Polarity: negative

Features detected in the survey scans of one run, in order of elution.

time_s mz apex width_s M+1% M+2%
8 340.860 1.2e1 8 - -
10 304.793 2.7e1 10 - -
10 190.890 1.2e1 10 - -
12 310.781 1.5e1 9 - -
12 316.877 1.0e1 6 - -
12 296.809 6.9e0 6 - -
12 490.783 4.1e0 6 - -
15 308.782 1.8e1 10 - -
15 218.825 1.2e1 19 - -
15 366.755 6.1e0 11 - -
15 405.706 5.7e0 9 - -
15 115.927 5.1e0 8 - -
15 345.869 4.1e0 8 - -
16 306.878 6.1e0 6 - -
16 247.822 4.4e0 11 - -
17 307.789 1.8e1 9 - -
17 188.886 9.1e0 7 - -
18 222.827 1.2e1 6 - -
18 359.709 7.1e0 12 - -
18 388.820 6.9e0 7 - -
20 144.900 1.4e1 9 - -
21 240.875 8.6e0 13 - -
21 104.932 7.1e0 11 - -
21 116.928 5.1e0 8 - -
22 447.818 4.1e0 6 - -
23 157.934 4.1e0 14 - -
24 143.902 1.5e1 7 - -
24 115.927 4.1e0 8 - -
27 217.830 9.1e0 10 - -
27 237.875 7.1e0 10 - -
27 679.610 5.1e0 8 - -
28 306.786 2.6e1 10 - -
28 144.897 1.5e1 8 - -
28 457.796 5.1e0 12 - -
32 302.788 2.2e1 8 - -
32 146.937 1.6e1 12 - -
32 103.922 7.1e0 15 - -
33 304.787 2.3e1 11 - -
33 224.825 3.0e0 4 - -
34 137.006 2.1e1 7 - -
